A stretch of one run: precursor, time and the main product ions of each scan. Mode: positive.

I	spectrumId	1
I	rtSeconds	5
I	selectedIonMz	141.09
M/Z & RA \\
113.097 & 8 \\
123.080 & 49 \\
123.117 & 100 \\
126.949 & 6 \\
141.091 & 53 \\
$$$$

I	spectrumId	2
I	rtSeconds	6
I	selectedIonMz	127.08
M/Z & RA \\
109.029 & 9 \\
109.065 & 37 \\
109.101 & 100 \\
$$$$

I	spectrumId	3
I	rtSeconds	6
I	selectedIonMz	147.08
M/Z & RA \\
103.055 & 5 \\
105.070 & 28 \\
119.086 & 48 \\
129.070 & 17 \\
147.080 & 100 \\
$$$$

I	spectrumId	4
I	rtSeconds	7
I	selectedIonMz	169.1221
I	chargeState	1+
M/Z & RA \\
105.070 & 4 \\
107.086 & 100 \\
109.065 & 6 \\
109.101 & 18 \\
123.080 & 3 \\
123.117 & 24 \\
133.101 & 7 \\
141.054 & 4 \\
151.112 & 44 \\
151.148 & 3 \\
169.122 & 11 \\
$$$$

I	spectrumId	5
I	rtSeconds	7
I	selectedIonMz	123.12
M/Z & RA \\
105.034 & 24 \\
105.045 & 4 \\
108.057 & 5 \\
121.101 & 2 \\
123.117 & 100 \\
$$$$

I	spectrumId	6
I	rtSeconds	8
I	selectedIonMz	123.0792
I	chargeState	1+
M/Z & RA \\
101.030 & 3 \\
105.034 & 61 \\
105.070 & 4 \\
108.058 & 6 \\
123.080 & 100 \\
$$$$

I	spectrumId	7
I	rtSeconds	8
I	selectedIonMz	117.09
M/Z & RA \\
115.054 & 69 \\
117.091 & 100 \\
$$$$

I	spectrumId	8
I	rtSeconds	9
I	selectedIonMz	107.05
M/Z & RA \\
105.045 & 15 \\
105.070 & 88 \\
107.049 & 100 \\
$$$$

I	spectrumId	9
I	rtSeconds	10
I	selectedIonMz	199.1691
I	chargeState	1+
M/Z & RA \\
100.076 & 29 \\
107.086 & 7 \\
111.080 & 3 \\
111.117 & 100 \\
113.096 & 3 \\
121.101 & 3 \\
125.096 & 5 \\
135.117 & 4 \\
163.148 & 7 \\
181.085 & 4 \\
181.158 & 5 \\
$$$$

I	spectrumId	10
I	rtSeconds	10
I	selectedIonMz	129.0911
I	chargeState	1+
M/Z & RA \\
101.060 & 20 \\
102.938 & 3 \\
111.044 & 8 \\
111.081 & 100 \\
111.117 & 20 \\
129.091 & 71 \\
$$$$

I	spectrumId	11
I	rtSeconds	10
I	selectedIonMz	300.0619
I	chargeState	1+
M/Z & RA \\
205.399 & 3 \\
284.031 & 3 \\
286.027 & 14 \\
300.062 & 100 \\
$$$$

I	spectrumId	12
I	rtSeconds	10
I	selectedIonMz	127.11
M/Z & RA \\
109.029 & 7 \\
109.065 & 28 \\
109.101 & 100 \\
127.112 & 31 \\
$$$$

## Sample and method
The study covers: Homo sapiens, Felis catus
Instrument: qExactive
Method: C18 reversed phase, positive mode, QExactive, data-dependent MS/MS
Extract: 70% methanol swab extract
Dataset: Fermentation Festival Samples GNPS
